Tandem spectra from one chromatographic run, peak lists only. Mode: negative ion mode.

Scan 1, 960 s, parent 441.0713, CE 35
114.896:53; 116.842:91; 117.995:58; 149.038:45; 149.059:89; 163.128:71; 181.173:49; 181.195:53; 181.944:60; 181.963:70; 181.969:48; 195.902:61; 195.942:76; 195.954:46; 210.885:60; 219.744:50; 246.866:48; 254.217:66; 254.250:48; 254.282:53; 313.190:54; 313.319:52; 315.280:49; 330.751:67; 342.293:49; 342.381:64; 362.293:62; 362.403:50; 381.105:52; 391.791:88; 428.934:50; 428.977:47; 439.079:100

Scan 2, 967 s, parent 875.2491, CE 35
249.789:18; 249.815:22; 265.870:20; 306.956:31; 320.306:18; 334.939:15; 393.934:18; 394.048:18; 394.653:38; 421.001:18; 457.326:19; 520.042:14; 520.213:17; 520.316:15; 526.381:18; 552.204:15; 552.512:100; 562.699:22; 677.024:16; 678.371:18; 687.895:14; 688.032:22; 716.155:14; 716.316:19; 811.735:13

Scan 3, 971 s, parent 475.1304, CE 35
141.181:27; 153.891:16; 160.124:11; 166.916:28; 184.072:17; 248.120:21; 248.162:13; 251.728:17; 253.184:13; 266.126:13; 315.726:38; 324.768:15; 324.798:12; 324.862:14; 335.056:14; 370.816:17; 370.911:53; 381.135:16; 394.659:38; 412.958:12; 415.932:15; 416.060:14; 424.287:18; 441.978:16; 442.084:12; 443.806:12; 454.841:21; 454.937:12; 455.003:12; 456.913:100; 457.007:13; 466.930:17

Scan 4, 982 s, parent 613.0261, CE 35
315.727:32; 379.777:10; 409.125:10; 420.995:100; 431.746:18; 431.837:12; 460.300:11; 460.437:17; 477.791:10; 477.841:10; 478.103:13; 483.887:11; 484.039:13; 502.292:32; 536.038:12; 552.516:74; 552.607:12; 581.422:12; 600.228:11; 600.512:12; 600.532:12; 603.929:12

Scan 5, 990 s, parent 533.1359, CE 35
135.889:8; 138.931:6; 140.032:6; 140.043:5; 140.050:5; 140.061:8; 141.106:5; 141.116:6; 151.879:5; 157.038:7; 157.041:6; 191.027:8; 191.056:100; 191.110:6; 212.125:5; 223.187:8; 244.086:5; 285.985:5; 293.301:5; 315.727:20; 334.720:5; 390.071:9; 425.010:16; 435.003:5; 435.050:6; 435.176:6; 435.295:14; 460.866:5; 461.051:8; 474.668:8; 480.390:6; 480.511:5; 526.264:10; 526.422:7

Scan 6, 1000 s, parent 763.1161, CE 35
217.167:18; 235.106:19; 235.298:21; 251.988:14; 278.122:27; 288.686:18; 288.729:15; 288.824:15; 293.717:17; 315.720:26; 323.053:15; 333.361:18; 333.384:22; 338.773:20; 346.659:18; 350.325:16; 382.665:18; 383.329:16; 426.134:19; 450.793:16; 451.022:16; 459.841:18; 467.392:15; 483.005:16; 502.269:42; 552.497:100; 628.298:20; 628.679:17; 641.120:15; 641.243:20; 665.408:23; 665.696:23; 678.917:17; 733.970:19; 734.137:19; 734.547:15

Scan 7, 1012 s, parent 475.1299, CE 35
154.930:62; 165.171:55; 200.048:46; 200.056:54; 254.807:75; 257.236:51; 257.310:55; 273.323:56; 298.681:100; 337.148:49; 337.236:61; 346.398:46; 402.069:45; 402.252:47; 409.369:51; 460.408:76; 460.447:93

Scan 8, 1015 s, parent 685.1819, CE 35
180.836:5; 186.828:5; 221.189:5; 303.074:14; 362.917:5; 382.448:5; 423.806:6; 431.375:5; 431.445:9; 486.457:6; 501.558:6; 502.302:16; 521.118:25; 522.225:7; 522.395:5; 522.484:5; 522.596:5; 552.957:7; 581.617:57; 581.700:5; 598.803:6; 599.063:5; 614.341:6; 625.159:16; 647.350:7; 667.173:100

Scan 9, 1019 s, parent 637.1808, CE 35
242.768:11; 249.018:11; 249.056:15; 249.071:12; 315.733:35; 338.670:15; 402.835:25; 481.111:10; 487.898:10; 488.001:10; 488.058:13; 502.086:11; 502.299:39; 516.983:20; 526.325:13; 550.448:12; 550.750:13; 610.435:11; 610.507:19; 611.347:10; 611.796:11; 613.919:100; 623.699:14; 627.515:16; 627.752:13

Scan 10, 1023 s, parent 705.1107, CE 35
315.737:56; 330.370:28; 336.413:31; 356.363:18; 381.048:30; 403.267:27; 403.303:19; 403.391:25; 410.750:19; 410.823:19; 480.528:35; 496.694:31; 496.752:22; 502.306:100; 523.548:30; 552.199:36; 552.540:86; 552.923:20; 557.121:41; 557.524:18; 581.506:27; 583.876:21; 613.907:57; 613.949:64; 672.099:23; 702.001:36

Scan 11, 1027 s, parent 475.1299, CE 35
160.874:38; 162.165:51; 220.768:52; 277.716:53; 315.716:80; 315.738:100; 381.035:81; 408.124:49; 408.156:52; 453.336:47

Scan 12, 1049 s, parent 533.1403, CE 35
161.872:9; 170.875:6; 191.056:100; 193.782:7; 200.824:11; 227.780:9; 227.796:6; 233.222:9; 233.243:6; 244.984:7; 251.951:6; 256.090:6; 256.129:7; 258.326:6; 315.744:17; 384.453:7; 409.188:6; 424.888:6; 425.037:16; 425.472:12; 468.831:6; 468.954:6; 480.243:6; 502.133:9; 502.187:10; 502.314:27; 502.438:6; 525.939:6; 526.291:6; 530.466:6; 530.776:9

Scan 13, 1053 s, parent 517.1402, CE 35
141.065:69; 178.779:36; 258.877:41; 336.677:34; 356.431:35; 378.910:43; 409.337:35; 446.917:37; 455.940:37; 455.989:44; 465.133:38; 465.437:48; 480.250:40; 502.309:100; 508.681:36

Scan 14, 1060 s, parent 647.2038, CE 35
234.852:15; 263.099:29; 266.996:17; 282.844:18; 315.152:33; 334.825:14; 381.054:45; 402.833:15; 402.865:15; 404.699:15; 413.146:16; 437.284:14; 437.356:23; 438.382:16; 480.509:16; 502.292:58; 514.062:20; 525.562:17; 526.182:44; 581.612:73; 587.180:58; 601.820:18; 605.195:66; 613.113:17; 613.211:18; 613.793:22; 613.908:100; 614.014:21

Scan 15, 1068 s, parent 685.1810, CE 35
184.178:5; 184.211:4; 201.177:4; 211.173:5; 211.198:4; 253.975:7; 287.742:4; 302.998:5; 303.072:17; 321.083:9; 338.284:5; 338.300:4; 338.346:4; 345.080:9; 417.991:4; 460.443:6; 467.256:4; 470.235:4; 510.053:4; 510.219:4; 520.959:4; 521.117:30; 552.530:16; 555.189:5; 557.481:4; 557.744:4; 580.594:5; 581.136:26; 581.609:29; 604.195:5; 604.417:4; 613.919:29; 622.061:4; 625.164:13; 667.174:100; 667.853:5

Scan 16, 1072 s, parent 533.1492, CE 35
155.156:8; 178.098:8; 191.056:100; 207.876:9; 315.728:32; 315.758:8; 356.314:9; 356.364:10; 381.007:7; 408.697:8; 409.343:11; 425.967:9; 470.956:8; 471.100:15; 487.339:11; 487.419:9; 498.718:8; 526.130:10; 526.764:9

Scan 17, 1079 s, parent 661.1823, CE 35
182.085:15; 200.780:11; 200.846:14; 207.085:11; 283.968:13; 377.732:15; 401.717:19; 409.145:14; 409.190:11; 441.834:14; 441.941:16; 468.235:12; 468.522:15; 471.137:66; 502.016:12; 502.297:60; 522.061:11; 552.529:83; 558.344:20; 581.606:92; 581.676:11; 613.915:61; 629.159:100

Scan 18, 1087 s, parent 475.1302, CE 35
143.975:85; 144.829:68; 204.102:75; 204.183:70; 214.850:64; 228.248:65; 283.969:54; 305.826:84; 305.861:56; 338.829:100; 338.878:68; 409.179:67; 409.226:60; 409.255:95; 441.817:76; 441.950:59; 450.378:59; 459.235:77

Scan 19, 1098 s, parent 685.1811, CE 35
303.071:18; 303.091:4; 345.081:13; 381.091:4; 388.660:4; 388.798:4; 520.489:6; 520.980:4; 521.116:32; 539.127:18; 546.969:6; 547.116:6; 552.514:24; 558.683:6; 566.526:5; 576.046:4; 576.289:5; 576.342:5; 576.691:5; 576.979:5; 581.138:18; 581.393:4; 581.590:46; 607.510:5; 613.901:30; 622.590:4; 625.160:20; 632.989:7; 667.175:100; 668.179:23

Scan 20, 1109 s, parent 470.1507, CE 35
132.863:7; 133.876:4; 133.897:4; 135.101:4; 135.108:4; 155.943:4; 155.947:4; 155.975:5; 162.127:8; 202.987:4; 204.757:4; 239.270:5; 290.713:9; 297.945:8; 314.861:6; 324.955:4; 335.927:4; 341.109:100; 342.390:4; 393.660:4; 402.678:7; 455.918:5; 465.885:5

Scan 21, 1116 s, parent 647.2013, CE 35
183.188:15; 213.230:26; 240.226:29; 279.709:13; 298.690:14; 304.803:15; 390.850:12; 420.952:12; 442.493:16; 444.459:11; 444.726:12; 552.516:100; 581.595:58; 586.934:14; 587.190:41; 601.179:11; 601.659:19; 605.193:53; 609.087:16; 613.907:54; 627.438:12; 627.517:17; 642.188:17; 642.507:12

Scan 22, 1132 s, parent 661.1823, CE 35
225.988:12; 322.094:12; 333.081:7; 381.061:19; 471.136:89; 471.245:7; 480.283:9; 502.289:32; 513.148:21; 546.273:10; 546.320:7; 546.758:8; 546.849:8; 552.356:10; 552.516:35; 569.150:7; 569.366:10; 581.591:67; 585.169:56; 586.714:18; 613.866:21; 627.666:8; 628.668:8; 629.156:100; 643.169:21

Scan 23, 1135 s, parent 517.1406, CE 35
158.170:33; 158.175:26; 158.944:32; 158.955:31; 158.964:41; 161.055:35; 162.804:39; 173.166:43; 173.178:31; 178.061:34; 205.135:36; 251.152:69; 276.272:61; 315.732:59; 315.742:56; 409.779:39; 410.009:38; 428.849:44; 439.033:45; 441.865:32; 442.105:29; 443.971:27; 444.087:37; 456.684:33; 456.747:30; 480.478:63; 495.284:31; 502.304:100

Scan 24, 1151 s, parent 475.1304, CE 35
124.135:74; 147.980:56; 158.101:66; 160.986:76; 161.008:71; 173.115:62; 196.008:54; 197.052:100; 197.073:73; 208.030:78; 270.761:61; 270.813:64; 278.066:69; 278.199:70; 283.183:74; 283.202:75; 284.241:77; 349.829:54; 381.006:54; 392.476:59; 406.210:60; 409.152:58

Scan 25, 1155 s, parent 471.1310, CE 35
144.112:6; 186.921:3; 186.929:5; 217.205:5; 221.004:7; 230.167:5; 230.215:9; 300.123:5; 315.725:13; 334.815:4; 341.109:100; 341.264:4; 347.154:7; 371.686:4; 371.725:4; 371.774:4; 380.988:4; 391.116:4; 394.653:10; 409.132:4; 415.398:4; 415.469:5; 424.938:4; 425.014:7; 425.070:18; 425.139:5; 430.878:7; 462.325:6; 462.389:5

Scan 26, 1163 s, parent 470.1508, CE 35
118.058:5; 122.934:4; 124.953:4; 124.959:4; 142.877:6; 158.045:5; 158.052:7; 165.933:6; 165.982:4; 165.987:4; 185.038:4; 185.050:4; 195.978:4; 214.180:6; 230.227:4; 248.092:10; 263.072:9; 276.222:6; 297.736:5; 297.800:6; 315.737:7; 340.972:4; 341.109:100; 381.089:6; 397.291:4; 397.377:5; 411.463:6; 417.938:4; 418.030:5; 418.204:7; 428.425:5; 442.023:6

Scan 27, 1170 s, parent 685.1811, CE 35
209.908:6; 210.915:7; 210.932:10; 234.284:7; 298.673:19; 298.711:7; 315.680:7; 315.738:20; 315.766:7; 334.342:8; 381.099:6; 509.722:9; 521.112:21; 552.258:7; 552.536:38; 556.185:7; 556.257:13; 569.856:6; 579.931:7; 580.901:6; 580.965:6; 581.135:20; 581.380:9; 581.621:55; 584.863:8; 585.004:8; 613.929:35; 625.170:16; 650.164:7; 667.176:100; 668.176:36; 668.489:6; 673.421:14; 681.707:16

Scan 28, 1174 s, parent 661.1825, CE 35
191.078:8; 245.822:10; 378.878:9; 378.914:8; 380.948:9; 381.008:11; 426.383:9; 426.464:12; 431.228:9; 431.377:11; 460.450:16; 487.675:13; 526.255:25; 529.798:9; 529.973:9; 552.543:42; 564.629:10; 578.476:9; 581.340:10; 581.623:100; 581.723:10; 613.708:10; 613.938:57

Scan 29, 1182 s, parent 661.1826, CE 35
185.039:11; 217.158:10; 243.915:10; 243.956:12; 299.137:9; 299.171:9; 385.098:13; 409.155:10; 424.933:12; 425.033:14; 460.457:22; 471.054:10; 471.135:90; 513.150:25; 513.734:20; 533.561:17; 534.101:10; 551.018:10; 552.539:69; 581.526:9; 581.624:45; 585.169:44; 613.937:46; 618.708:10; 629.158:100; 643.915:10; 649.729:14

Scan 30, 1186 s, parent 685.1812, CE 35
201.938:9; 201.951:9; 211.970:7; 212.054:7; 220.764:9; 256.987:16; 261.248:6; 261.265:6; 261.889:6; 261.909:12; 266.079:6; 295.111:6; 295.163:8; 295.183:8; 295.249:6; 303.053:9; 303.073:16; 473.804:8; 480.349:6; 526.033:8; 526.216:10; 548.757:7; 548.875:6; 552.521:36; 579.080:9; 579.365:6; 581.134:22; 581.469:6; 581.597:77; 581.686:8; 613.912:56; 625.169:24; 665.947:9; 666.101:7; 666.879:7; 667.174:100

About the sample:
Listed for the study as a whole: Petroselinum crispum, blank sample
Instrument: LTQ-FT (Thermo Fisher Scientific)
This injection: tissue: shoot; treatment: greenhouse grown, 34S labeled; organism: Petroselinum crispum
Title: LC-MS analysis of parsley
